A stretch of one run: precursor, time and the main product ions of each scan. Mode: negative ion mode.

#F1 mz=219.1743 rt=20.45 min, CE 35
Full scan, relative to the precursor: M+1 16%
78.9574   1; 219.1744   100.

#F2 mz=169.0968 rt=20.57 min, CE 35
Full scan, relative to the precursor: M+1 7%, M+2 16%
94.9917   19; 125.0951   20; 142.1219   12; 169.0969   100.

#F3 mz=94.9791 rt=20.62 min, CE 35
76.9685   100; 94.9791   70.

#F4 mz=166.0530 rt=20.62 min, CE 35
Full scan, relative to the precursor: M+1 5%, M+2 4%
56.9943   1; 60.9916   2; 68.9943   12; 79.9558   36; 80.9637   3; 122.9660   8; 140.9767   4; 166.0529   100.

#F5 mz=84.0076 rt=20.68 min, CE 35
50.1567   78; 51.2973   100.

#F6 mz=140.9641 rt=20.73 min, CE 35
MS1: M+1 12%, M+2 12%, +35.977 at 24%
56.9943   3; 74.9923   100; 75.9931   8; 140.9638   4.

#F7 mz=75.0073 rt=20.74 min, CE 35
59.7117   3; 61.2170   3; 72.9917   6; 73.0281   5; 75.0073   100.

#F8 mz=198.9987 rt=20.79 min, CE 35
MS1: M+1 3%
58.9924   23; 68.9942   25; 78.9576   4; 128.9953   100; 130.9911   2; 132.9832   3; 146.9860   15; 154.9585   15; 180.9541   2.

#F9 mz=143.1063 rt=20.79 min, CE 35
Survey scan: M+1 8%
65.0540   4; 76.9898   39; 78.9984   6; 85.9984   6; 99.9243   18; 105.1457   4; 125.0687   4; 143.1063   100.

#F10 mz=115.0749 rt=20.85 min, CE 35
68.9943   11; 71.0124   70; 71.0487   13; 72.0440   5; 74.9922   17; 115.0750   100.

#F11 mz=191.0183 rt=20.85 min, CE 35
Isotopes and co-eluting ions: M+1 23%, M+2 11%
85.0282   17; 87.0073   79; 90.9700   19; 94.9915   12; 111.0074   49; 135.9600   12; 150.9589   15; 164.9383   100; 168.9595   50.

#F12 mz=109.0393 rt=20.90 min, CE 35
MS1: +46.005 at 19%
51.9514   78; 56.4187   77; 59.7714   86; 91.2440   100; 100.6826   78; 100.9823   79.

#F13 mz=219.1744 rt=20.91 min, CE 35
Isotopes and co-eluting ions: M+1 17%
219.0822   1; 219.1744   100; 219.2193   1; 219.2545   1.

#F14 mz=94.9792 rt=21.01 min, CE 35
76.9685   100; 94.9791   71.

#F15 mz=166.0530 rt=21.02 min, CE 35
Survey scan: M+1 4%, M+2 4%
56.9943   1; 60.9916   2; 68.9943   11; 79.9558   34; 80.9636   3; 122.0314   1; 122.9661   7; 140.9763   3; 166.0530   100.

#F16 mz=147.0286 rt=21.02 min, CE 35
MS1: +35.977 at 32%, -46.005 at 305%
56.9377   37; 69.9192   38; 70.0114   40; 115.9748   46; 122.1411   46; 147.0282   100.

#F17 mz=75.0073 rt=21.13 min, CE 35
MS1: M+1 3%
52.5075   2; 58.8280   3; 65.2376   4; 69.0583   3; 71.0787   3; 72.9915   4; 75.0073   100.

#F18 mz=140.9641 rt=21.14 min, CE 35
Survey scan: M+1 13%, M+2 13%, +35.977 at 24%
56.9945   3; 74.9923   100; 75.9932   6; 122.9665   3; 140.9645   3.

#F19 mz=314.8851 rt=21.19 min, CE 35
104.1263   5; 127.9804   5; 223.0273   7; 274.8901   13; 288.9028   6; 296.8741   100; 314.8841   82.

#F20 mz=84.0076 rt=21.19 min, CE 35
51.2161   76; 54.8181   72; 56.8101   75; 59.0057   81; 60.7729   84; 63.8589   80; 72.3294   100; 78.0539   87.

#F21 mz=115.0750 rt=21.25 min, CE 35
68.9945   10; 69.9371   4; 71.0124   80; 71.0489   14; 74.9926   12; 98.0231   5; 115.0750   100.

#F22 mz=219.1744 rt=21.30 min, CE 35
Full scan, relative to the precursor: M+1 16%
219.0869   1; 219.1391   1; 219.1744   100; 219.2199   1; 219.2503   1; 219.2720   1.

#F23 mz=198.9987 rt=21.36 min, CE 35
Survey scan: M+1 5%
58.9924   20; 68.9943   26; 78.9578   5; 128.9954   100; 146.9863   17; 154.9585   18; 172.9759   3.

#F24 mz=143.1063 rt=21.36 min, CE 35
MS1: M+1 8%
76.9898   29; 99.0433   4; 99.9244   8; 143.1062   100.

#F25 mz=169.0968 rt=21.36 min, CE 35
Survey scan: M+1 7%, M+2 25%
50.0696   8; 73.9450   8; 94.9916   21; 125.0956   20; 150.9373   17; 169.0970   100.

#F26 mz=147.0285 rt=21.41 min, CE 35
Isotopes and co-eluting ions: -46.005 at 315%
58.9712   85; 65.9479   92; 87.0070   93; 147.0276   100.

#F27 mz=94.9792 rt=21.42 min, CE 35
76.9685   100; 94.9792   71.

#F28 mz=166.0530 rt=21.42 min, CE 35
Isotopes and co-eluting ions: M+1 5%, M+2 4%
56.9943   1; 60.9917   2; 68.9942   10; 79.9558   35; 80.9637   3; 122.9659   6; 140.9765   3; 166.0529   100.

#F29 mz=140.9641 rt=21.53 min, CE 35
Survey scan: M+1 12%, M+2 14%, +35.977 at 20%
74.9923   100; 75.9932   8; 122.9663   2.

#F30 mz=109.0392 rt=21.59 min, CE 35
64.1618   84; 84.9142   93; 98.4876   100.

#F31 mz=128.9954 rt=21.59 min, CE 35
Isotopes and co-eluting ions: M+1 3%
58.9924   73; 59.0125   3; 59.9957   3; 68.9943   69; 69.0491   2; 85.0280   11; 111.0438   4; 128.9954   100.

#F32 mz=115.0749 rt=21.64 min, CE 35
61.9965   5; 68.9944   9; 71.0124   69; 71.0488   14; 74.9924   14; 115.0750   100.

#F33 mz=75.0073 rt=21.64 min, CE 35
50.8680   3; 60.0574   3; 72.9915   8; 73.0280   4; 75.0073   100.

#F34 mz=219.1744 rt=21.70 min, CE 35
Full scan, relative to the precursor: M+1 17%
200.9009   1; 219.1744   100.

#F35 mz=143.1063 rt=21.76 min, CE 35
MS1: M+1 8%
66.9140   3; 76.9899   36; 78.9985   6; 99.0438   5; 99.9243   7; 143.1062   100.

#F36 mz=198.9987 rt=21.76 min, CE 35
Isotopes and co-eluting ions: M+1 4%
58.9924   23; 68.9942   30; 78.9578   5; 128.9954   100; 146.9860   17; 154.9584   20; 172.9768   2; 180.9550   4.

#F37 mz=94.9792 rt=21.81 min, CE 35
58.9705   2; 76.9685   100; 94.9792   76.

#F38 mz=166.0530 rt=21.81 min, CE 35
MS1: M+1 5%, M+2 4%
60.9916   2; 68.9942   10; 79.9558   37; 80.9636   3; 122.9659   7; 140.9766   2; 166.0529   100.

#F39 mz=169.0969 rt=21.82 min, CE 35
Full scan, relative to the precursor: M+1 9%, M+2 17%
71.0123   9; 94.9916   20; 125.0958   20; 150.9367   11; 169.0969   100.

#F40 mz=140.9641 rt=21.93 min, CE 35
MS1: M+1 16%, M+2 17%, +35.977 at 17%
56.9943   3; 74.9923   100; 75.9931   8; 140.9638   3.

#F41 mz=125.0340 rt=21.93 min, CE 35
80.0899   100; 111.1213   84.

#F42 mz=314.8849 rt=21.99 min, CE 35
58.0903   4; 58.8905   5; 60.9941   4; 76.9743   5; 219.9414   5; 274.8921   10; 278.8759   6; 296.8738   100; 314.8838   70.

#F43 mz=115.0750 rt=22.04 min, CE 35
64.9773   5; 68.9943   11; 71.0124   92; 71.0486   17; 74.9922   25; 75.8947   5; 75.9300   6; 92.1202   8; 115.0749   100.

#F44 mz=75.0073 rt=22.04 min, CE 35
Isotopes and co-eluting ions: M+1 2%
50.1135   3; 51.5791   3; 63.4039   3; 64.6342   3; 72.2807   3; 73.0283   5; 75.0072   100.

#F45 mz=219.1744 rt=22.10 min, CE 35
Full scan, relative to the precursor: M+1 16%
78.9576   1; 219.1745   100.

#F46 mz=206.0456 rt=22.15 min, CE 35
56.9946   5; 74.9924   13; 79.9560   6; 105.9862   3; 140.9645   8; 162.9592   4; 166.0530   100; 186.7881   3; 188.9388   8.

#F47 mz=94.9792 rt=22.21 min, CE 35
58.9705   2; 76.9685   100; 94.9791   69.

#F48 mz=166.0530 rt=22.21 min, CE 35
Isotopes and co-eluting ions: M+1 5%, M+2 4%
56.9942   1; 60.9916   2; 68.9942   9; 79.9558   36; 80.9636   3; 122.0314   1; 122.9660   6; 140.9765   3; 166.0529   100.

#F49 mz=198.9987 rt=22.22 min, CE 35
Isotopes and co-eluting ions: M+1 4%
58.9924   19; 68.9943   24; 78.9576   5; 128.9954   100; 132.9822   3; 146.9858   15; 154.9586   18; 155.1063   2; 180.9548   3.

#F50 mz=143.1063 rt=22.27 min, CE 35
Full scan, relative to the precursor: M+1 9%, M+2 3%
76.9859   4; 76.9898   27; 78.9987   5; 99.0439   5; 99.9245   8; 126.0522   4; 143.1062   100.

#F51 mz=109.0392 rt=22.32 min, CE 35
57.1656   91; 63.9555   91; 65.6489   73; 70.0424   100; 99.5416   77; 105.1244   79.

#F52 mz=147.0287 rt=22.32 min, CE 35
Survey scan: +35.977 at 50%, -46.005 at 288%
77.7605   89; 99.6955   98; 113.4918   98; 124.0308   100; 129.9516   90.

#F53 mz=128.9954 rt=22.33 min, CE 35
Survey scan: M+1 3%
58.9924   73; 68.9943   77; 85.0277   8; 128.9954   100.

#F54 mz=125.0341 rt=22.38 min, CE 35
55.6322   64; 78.3945   65; 87.9836   74; 90.2808   71; 91.2444   87; 125.0345   100.

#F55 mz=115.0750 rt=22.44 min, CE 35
68.9942   12; 71.0123   76; 71.0487   13; 74.0231   7; 74.9923   18; 115.0749   100.

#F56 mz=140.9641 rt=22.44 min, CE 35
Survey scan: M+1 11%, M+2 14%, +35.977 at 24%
56.9943   3; 74.9923   100; 75.9931   6; 140.9639   3.

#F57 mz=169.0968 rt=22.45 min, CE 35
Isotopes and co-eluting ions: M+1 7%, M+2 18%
72.9119   8; 86.9322   10; 89.9094   8; 94.9915   15; 96.1061   8; 100.0395   9; 119.9429   9; 125.0962   12; 131.8693   8; 142.1224   14; 150.9370   22; 169.0970   100.

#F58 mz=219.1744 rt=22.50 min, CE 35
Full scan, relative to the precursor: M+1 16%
200.9010   1; 219.1744   100.

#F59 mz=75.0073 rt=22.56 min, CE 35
51.6837   3; 58.6994   3; 68.1474   3; 68.6321   4; 69.5961   4; 70.1801   3; 72.9917   5; 73.0279   4; 75.0073   100.

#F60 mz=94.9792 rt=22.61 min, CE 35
76.9685   100; 94.9791   70.

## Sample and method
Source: Mus musculus
Acquired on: Thermo Q Exactive Orbitrap
Study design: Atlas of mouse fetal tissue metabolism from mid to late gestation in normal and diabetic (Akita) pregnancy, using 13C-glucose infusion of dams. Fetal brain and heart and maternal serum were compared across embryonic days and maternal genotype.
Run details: treatment: 13C-glucose infusion of dam for 3 hours; genotype: Akita diabetic dam; material: fetal brain; time: embryonic day 18; health: diabetic pregnancy (hyperglycemic)
Project: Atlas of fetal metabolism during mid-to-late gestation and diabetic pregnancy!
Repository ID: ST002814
